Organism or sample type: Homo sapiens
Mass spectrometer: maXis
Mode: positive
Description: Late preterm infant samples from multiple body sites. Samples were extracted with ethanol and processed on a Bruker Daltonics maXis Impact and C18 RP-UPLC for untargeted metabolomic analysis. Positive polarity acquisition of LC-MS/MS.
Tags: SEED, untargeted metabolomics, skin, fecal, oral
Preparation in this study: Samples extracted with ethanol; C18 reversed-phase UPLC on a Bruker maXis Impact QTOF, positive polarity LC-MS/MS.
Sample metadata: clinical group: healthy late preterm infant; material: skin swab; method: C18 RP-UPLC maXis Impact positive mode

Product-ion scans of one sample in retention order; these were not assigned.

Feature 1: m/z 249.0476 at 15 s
101.008[35]  113.010[22]  119.018[55]  129.003[52]  131.019[35]  143.017[62]  147.013[100]  155.019[37]  161.028[56]  173.029[68]

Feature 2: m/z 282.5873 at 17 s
127.037[27]  138.031[24]  143.017[41]  155.018[49]  161.028[50]  173.030[100]  183.049[26]  185.028[45]  192.052[50]  203.040[38]

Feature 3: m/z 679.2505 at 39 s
337.103[44]  338.110[12]  365.135[100]  366.140[21]  367.140[3]  622.031[3]

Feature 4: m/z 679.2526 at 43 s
337.104[52]  338.105[15]  365.136[100]  366.140[21]

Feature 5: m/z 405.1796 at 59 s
181.055[11]  199.063[38]  217.073[100]  218.077[9]  235.084[31]  236.087[6]  245.067[64]  246.071[10]  263.078[39]  341.157[6]

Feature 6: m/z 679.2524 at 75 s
337.105[55]  338.105[7]  365.136[100]  366.140[15]  367.149[3]  622.036[2]

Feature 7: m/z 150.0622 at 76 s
77.040[13]  95.049[31]  96.057[5]  105.036[100]  106.049[12]

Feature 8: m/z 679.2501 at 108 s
337.106[46]  338.107[12]  365.135[100]  366.142[21]  367.147[3]  622.022[3]

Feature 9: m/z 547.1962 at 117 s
233.080[13]  337.104[100]  338.107[20]  339.113[3]

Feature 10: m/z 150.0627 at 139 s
77.040[17]  95.049[33]  105.034[100]  106.051[5]

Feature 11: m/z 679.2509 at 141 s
243.101[2]  337.105[60]  338.105[11]  365.136[100]  366.139[23]  367.142[3]

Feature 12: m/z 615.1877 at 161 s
215.021[3]  301.073[14]  337.104[100]  338.109[26]

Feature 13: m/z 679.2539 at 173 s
337.102[47]  338.109[12]  365.136[100]  366.136[16]  367.143[3]

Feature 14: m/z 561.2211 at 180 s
213.042[11]  231.053[39]  249.064[77]  250.067[8]  337.103[24]  387.132[100]  388.135[14]  389.137[4]  405.143[6]  527.158[4]

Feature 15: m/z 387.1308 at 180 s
140.066[4]  195.034[6]  213.042[37]  231.052[100]  232.056[11]  247.025[4]  249.064[89]  250.066[8]  385.224[4]  387.132[3]

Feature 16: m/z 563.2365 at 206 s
245.069[12]  247.093[12]  263.079[19]  267.157[7]  301.095[35]  319.106[100]  320.110[11]  321.124[5]  337.103[12]  563.235[7]

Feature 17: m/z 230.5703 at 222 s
95.049[12]  105.034[100]  106.037[11]  149.059[56]  150.062[10]  160.990[17]  179.001[36]  197.012[65]  215.021[97]  216.024[9]

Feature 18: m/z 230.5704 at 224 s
95.049[12]  105.034[100]  106.037[12]  149.059[51]  150.062[7]  160.991[17]  179.000[35]  197.011[61]  215.021[86]  216.024[7]

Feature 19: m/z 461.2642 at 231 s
105.031[8]  124.083[5]  133.085[9]  215.018[5]  233.076[100]  234.084[13]  249.143[16]  285.059[8]  289.097[6]  319.106[6]

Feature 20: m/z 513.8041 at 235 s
89.060[99]  105.031[31]  133.084[93]  177.112[18]  211.169[15]  233.080[55]  285.063[34]  303.120[28]  305.135[100]  337.101[16]

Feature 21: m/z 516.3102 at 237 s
89.059[20]  102.069[18]  124.080[14]  133.085[37]  233.074[16]  305.136[100]  306.140[13]  307.155[14]  337.104[12]  513.779[17]

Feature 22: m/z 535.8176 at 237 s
89.059[62]  131.073[25]  133.085[100]  144.077[59]  166.089[25]  177.110[89]  215.022[30]  230.067[30]  277.101[32]  325.124[25]

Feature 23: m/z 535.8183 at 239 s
80.057[19]  89.059[18]  124.079[26]  133.084[52]  177.111[18]  233.079[24]  261.094[29]  325.125[100]  326.131[20]  337.102[51]

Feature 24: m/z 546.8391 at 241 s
233.077[11]  337.103[100]  338.106[17]  339.109[3]

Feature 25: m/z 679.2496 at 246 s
337.103[54]  338.106[11]  363.177[3]  365.135[100]  365.198[3]  366.136[24]  367.141[5]  367.204[3]  501.178[5]  633.223[6]

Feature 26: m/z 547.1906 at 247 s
233.077[15]  234.081[2]  335.184[2]  337.104[100]  338.106[21]  339.109[3]

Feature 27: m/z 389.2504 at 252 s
149.061[2]  215.021[2]  217.078[6]  218.085[1]  227.123[1]  233.074[2]  235.094[2]  282.080[1]  285.061[1]  389.250[100]

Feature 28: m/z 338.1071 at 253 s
167.029[37]  197.013[48]  211.020[33]  215.017[41]  247.085[62]  285.061[35]  336.186[76]  338.108[100]

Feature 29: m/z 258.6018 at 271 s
95.049[5]  105.033[100]  106.037[10]  160.990[12]  163.074[37]  164.078[7]  179.001[25]  197.010[43]  215.021[62]  216.024[5]

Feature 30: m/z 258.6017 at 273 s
95.049[7]  105.034[100]  106.037[9]  160.990[9]  163.074[43]  164.077[6]  179.001[21]  197.011[38]  211.027[5]  215.022[56]

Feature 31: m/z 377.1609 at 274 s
105.033[28]  160.992[7]  179.000[15]  191.056[6]  197.011[27]  209.067[11]  215.022[41]  258.101[100]  295.083[23]  313.095[20]

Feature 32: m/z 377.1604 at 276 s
105.033[19]  179.001[20]  191.058[10]  197.011[38]  197.081[22]  209.067[10]  215.021[57]  258.100[100]  295.084[43]  313.095[25]

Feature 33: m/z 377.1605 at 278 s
105.034[20]  179.001[19]  191.058[11]  197.011[37]  197.082[20]  206.087[11]  215.022[52]  258.100[100]  295.084[37]  313.093[24]

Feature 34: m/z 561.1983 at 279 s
197.011[22]  215.021[36]  261.108[18]  295.083[47]  313.093[54]  314.099[13]  323.078[100]  324.083[18]  341.090[95]  342.094[15]

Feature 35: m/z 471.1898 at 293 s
227.060[15]  233.077[25]  245.069[33]  259.094[19]  261.109[100]  262.111[20]  263.079[38]  301.094[19]  319.105[11]  471.190[31]

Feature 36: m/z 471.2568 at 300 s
125.094[5]  163.111[4]  215.024[3]  227.128[5]  233.077[27]  261.054[4]  261.108[100]  262.112[18]  295.086[3]  469.228[3]

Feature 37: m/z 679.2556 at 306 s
337.103[30]  338.110[6]  347.178[2]  349.194[2]  351.211[5]  353.099[100]  354.103[9]  365.134[56]  366.137[13]

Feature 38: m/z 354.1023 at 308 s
105.034[40]  197.009[25]  247.130[18]  267.125[39]  285.069[19]  351.208[35]  352.218[20]  354.101[100]

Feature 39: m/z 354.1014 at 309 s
197.013[57]  215.020[41]  354.101[100]

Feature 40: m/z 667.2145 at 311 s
227.138[2]  337.103[60]  338.104[10]  339.115[4]  351.211[3]  353.099[100]  353.207[2]  354.102[20]  622.021[9]

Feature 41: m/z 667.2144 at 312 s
337.104[64]  338.107[12]  339.119[2]  351.208[2]  353.098[100]  353.226[3]  354.103[18]  355.107[2]  365.131[2]  622.024[7]

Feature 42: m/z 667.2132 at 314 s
335.181[4]  337.104[77]  338.107[14]  353.099[100]  354.101[19]  355.106[4]  549.233[8]  609.251[18]  610.257[4]  622.030[5]

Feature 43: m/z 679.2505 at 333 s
337.104[56]  338.106[16]  351.216[3]  365.135[100]  366.137[24]  367.138[3]  367.189[3]  385.186[7]  677.312[3]  677.410[3]

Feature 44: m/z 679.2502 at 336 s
337.103[64]  338.107[20]  339.109[3]  363.178[4]  365.136[100]  366.140[21]  367.142[5]  367.185[3]  369.202[3]  677.442[4]

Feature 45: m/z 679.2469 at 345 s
337.103[64]  338.108[12]  365.134[100]  366.139[23]  367.137[4]  367.193[4]  437.188[7]  438.197[7]  677.350[3]  677.440[4]

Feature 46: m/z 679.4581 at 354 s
337.104[37]  338.107[5]  363.120[4]  365.135[58]  366.137[13]  367.149[3]  381.127[3]  437.194[4]  438.193[4]  679.459[100]

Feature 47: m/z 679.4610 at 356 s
337.105[25]  338.107[6]  363.119[3]  365.135[52]  365.229[3]  366.136[14]  367.209[7]  381.128[3]  677.346[2]  679.460[100]

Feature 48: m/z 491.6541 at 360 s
105.033[30]  149.059[56]  215.022[9]  285.064[8]  334.095[100]  335.098[13]  371.079[13]  389.090[8]  475.105[30]  476.109[8]

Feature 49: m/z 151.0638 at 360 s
77.040[21]  78.043[3]  95.049[31]  96.053[3]  105.035[100]  106.038[18]  149.059[20]

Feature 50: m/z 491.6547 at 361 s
105.033[30]  149.059[55]  215.022[9]  285.063[8]  334.095[100]  335.098[13]  371.079[12]  389.089[9]  475.106[29]  476.108[8]

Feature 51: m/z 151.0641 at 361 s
77.039[22]  78.043[2]  95.049[33]  96.052[3]  105.035[100]  106.038[15]  149.059[19]

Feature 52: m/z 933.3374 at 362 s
451.037[2]  469.047[8]  619.224[100]  620.227[37]  621.226[11]  622.225[2]  637.234[11]  638.236[4]

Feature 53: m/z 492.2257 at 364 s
105.033[32]  149.059[56]  215.021[10]  285.063[9]  334.095[100]  335.097[10]  371.079[13]  389.090[9]  475.106[28]  476.109[7]

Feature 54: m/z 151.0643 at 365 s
77.040[21]  95.049[30]  96.053[3]  105.035[100]  106.038[17]  149.059[19]

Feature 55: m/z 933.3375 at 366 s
373.225[2]  469.046[8]  619.224[100]  620.227[37]  621.227[11]  622.227[2]  637.235[12]  638.237[4]  669.330[4]

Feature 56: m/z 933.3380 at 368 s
469.047[8]  619.224[100]  620.227[36]  621.227[10]  622.227[3]  637.233[11]  638.236[4]  669.329[2]

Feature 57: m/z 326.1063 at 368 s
95.047[4]  105.033[68]  106.035[7]  149.058[100]  150.063[8]  181.037[5]  199.045[17]  207.049[6]  225.056[6]  226.059[5]

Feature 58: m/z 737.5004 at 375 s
337.097[2]  425.211[2]  427.203[4]  445.210[1]  674.292[2]  734.320[4]  735.326[1]  735.418[2]  735.492[2]  737.501[100]

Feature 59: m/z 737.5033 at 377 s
227.130[2]  337.101[3]  365.135[2]  423.238[3]  427.201[2]  734.321[5]  735.350[2]  735.427[4]  735.476[2]  737.502[100]

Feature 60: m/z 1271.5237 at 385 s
650.330[1]  1151.469[2]  1152.426[1]  1152.514[2]  1211.507[12]  1212.525[8]  1213.501[2]  1271.525[100]

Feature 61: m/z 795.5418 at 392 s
227.127[1]  793.427[2]  795.545[100]

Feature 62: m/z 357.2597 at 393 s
105.034[76]  106.037[2]  149.061[2]  163.074[100]  164.080[4]  215.022[2]  357.261[100]

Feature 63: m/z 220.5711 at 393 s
77.040[6]  95.047[6]  105.033[68]  150.984[23]  151.985[6]  160.988[19]  168.993[16]  179.001[46]  197.012[77]  215.022[100]

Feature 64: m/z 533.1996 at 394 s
105.033[72]  163.074[58]  164.078[8]  215.021[13]  362.126[90]  363.129[11]  399.110[12]  503.136[100]  504.140[29]  521.147[13]

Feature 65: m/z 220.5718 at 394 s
77.042[9]  95.050[16]  105.034[78]  150.984[33]  160.989[14]  168.993[17]  179.001[48]  197.011[58]  209.023[7]  215.022[100]

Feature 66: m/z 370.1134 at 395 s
105.008[5]  105.034[100]  106.034[8]  153.992[5]  163.075[43]  164.077[6]  209.026[7]  210.984[4]  253.012[17]  262.995[4]

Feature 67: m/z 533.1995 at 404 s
105.033[86]  163.075[100]  215.022[14]  301.108[38]  362.127[97]  381.101[18]  399.111[62]  503.137[98]  504.141[30]  521.148[36]

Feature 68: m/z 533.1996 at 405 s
105.033[80]  163.074[100]  215.021[15]  301.108[35]  362.127[87]  381.100[17]  399.111[58]  503.137[98]  504.141[30]  521.147[30]

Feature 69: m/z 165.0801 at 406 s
77.040[17]  95.049[28]  96.053[3]  105.035[100]  106.038[14]

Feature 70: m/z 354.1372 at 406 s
105.034[100]  106.037[10]  149.057[9]  163.074[51]  164.078[6]  303.074[9]

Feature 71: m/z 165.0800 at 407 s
77.039[19]  95.049[29]  96.052[3]  105.035[100]  106.038[14]

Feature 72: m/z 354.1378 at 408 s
105.034[100]  149.060[5]  163.074[41]  181.029[7]

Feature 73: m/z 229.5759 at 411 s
77.038[8]  95.049[5]  105.034[48]  116.999[7]  160.992[17]  179.001[31]  197.011[54]  211.024[5]  215.022[100]  216.023[3]

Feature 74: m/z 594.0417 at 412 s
89.061[53]  121.064[39]  133.086[100]  144.078[37]  166.091[35]  177.114[64]  247.206[87]  291.234[33]  407.209[50]  495.259[41]

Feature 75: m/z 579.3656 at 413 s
89.061[64]  121.066[51]  133.087[100]  144.078[43]  177.114[80]  242.287[34]  247.208[60]  366.145[36]  407.208[49]  451.235[51]

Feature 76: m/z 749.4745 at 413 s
89.063[5]  133.088[14]  144.079[4]  177.115[8]  247.211[9]  291.238[7]  746.456[9]  746.959[8]  747.465[4]  749.463[100]

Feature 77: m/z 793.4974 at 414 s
89.062[5]  133.088[12]  144.080[5]  177.116[8]  247.211[7]  291.237[7]  790.480[9]  790.989[11]  791.493[6]  793.491[100]

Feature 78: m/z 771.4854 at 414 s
89.062[6]  133.088[12]  177.116[6]  247.212[7]  291.238[5]  427.116[5]  768.468[9]  768.976[8]  769.488[6]  771.477[100]

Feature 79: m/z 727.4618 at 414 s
89.062[39]  133.088[100]  144.079[28]  177.116[48]  247.210[64]  291.238[51]  451.238[27]  724.441[73]  724.945[68]  725.446[39]

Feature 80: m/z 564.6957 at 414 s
89.063[24]  121.067[22]  133.088[46]  247.212[26]  407.214[18]  451.238[18]  561.410[100]  561.501[56]  562.412[56]  562.502[47]

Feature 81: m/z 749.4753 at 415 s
89.063[5]  133.089[11]  144.080[5]  177.117[6]  247.212[8]  291.240[5]  746.457[9]  746.965[8]  747.468[4]  749.468[100]

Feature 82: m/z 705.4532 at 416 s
133.089[2]  163.079[4]  365.146[100]  366.149[19]  702.432[2]

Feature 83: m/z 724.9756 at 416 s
89.062[41]  121.067[30]  133.089[100]  144.080[35]  166.094[29]  177.117[51]  247.211[73]  291.239[54]  365.148[44]  451.243[25]

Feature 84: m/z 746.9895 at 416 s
89.063[47]  133.089[100]  144.081[29]  165.095[22]  166.094[33]  177.116[49]  221.143[21]  247.212[61]  291.239[45]  451.243[23]

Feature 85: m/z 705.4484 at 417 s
89.063[3]  133.089[6]  177.117[3]  247.213[4]  291.240[3]  365.147[100]  366.150[19]  702.432[6]  702.937[5]  705.443[70]

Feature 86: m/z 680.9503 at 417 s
89.063[13]  133.089[28]  144.081[9]  177.117[14]  247.214[19]  291.241[12]  337.114[33]  365.147[100]  366.150[20]  451.245[8]

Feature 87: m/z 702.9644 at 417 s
89.063[10]  121.068[7]  133.090[22]  144.081[9]  166.095[7]  177.117[13]  247.213[17]  291.240[11]  365.147[100]  366.149[7]

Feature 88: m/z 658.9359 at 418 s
89.063[36]  121.068[25]  133.090[100]  144.082[35]  166.095[29]  177.118[37]  247.213[66]  291.239[53]  407.217[25]  451.245[28]

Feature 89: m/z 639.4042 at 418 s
89.063[4]  121.068[3]  133.089[7]  177.117[4]  247.212[5]  291.239[3]  636.392[10]  636.892[7]  637.393[3]  639.400[100]

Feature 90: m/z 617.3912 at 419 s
133.089[7]  247.211[5]  291.239[3]  478.002[5]  540.021[11]  558.032[4]  614.377[10]  614.879[7]  615.381[4]  617.387[100]

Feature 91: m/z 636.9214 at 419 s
89.063[52]  121.067[40]  133.089[100]  144.080[40]  166.095[28]  177.117[45]  247.212[73]  291.238[38]  337.116[25]  451.242[24]

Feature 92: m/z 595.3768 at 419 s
89.063[3]  121.067[4]  133.090[6]  177.117[3]  247.211[6]  291.239[3]  592.363[11]  592.868[7]  593.366[5]  595.373[100]

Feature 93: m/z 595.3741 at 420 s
89.062[4]  121.067[4]  133.089[7]  177.117[3]  247.211[5]  407.215[3]  592.363[10]  592.865[8]  593.364[4]  595.371[100]

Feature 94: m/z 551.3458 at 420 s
89.063[4]  121.067[5]  133.089[8]  177.116[3]  247.210[5]  451.241[4]  548.336[13]  548.837[9]  549.335[8]  551.344[100]

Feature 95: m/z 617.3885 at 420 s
133.089[7]  247.212[4]  319.233[10]  478.001[5]  540.020[16]  558.031[6]  614.378[10]  614.875[6]  615.379[4]  617.385[100]

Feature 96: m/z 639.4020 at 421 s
89.062[4]  121.068[3]  133.088[7]  177.116[4]  247.212[5]  291.237[3]  636.389[10]  636.891[6]  637.393[3]  639.399[100]

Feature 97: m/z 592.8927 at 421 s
89.062[44]  121.068[64]  133.089[100]  144.081[30]  166.095[30]  177.116[64]  247.211[73]  291.239[47]  407.212[31]  451.243[32]

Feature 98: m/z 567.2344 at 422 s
89.063[2]  133.089[3]  177.116[2]  233.082[3]  247.214[2]  347.118[19]  348.120[3]  445.195[14]  446.197[3]  567.234[100]

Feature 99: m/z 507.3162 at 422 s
89.063[4]  121.067[7]  133.089[5]  144.079[4]  247.214[5]  495.269[4]  504.309[15]  504.812[14]  505.307[17]  507.316[100]

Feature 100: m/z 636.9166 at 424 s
89.062[22]  121.067[18]  133.088[48]  144.079[17]  177.115[19]  247.211[28]  291.236[27]  337.112[100]  338.115[35]  451.240[18]
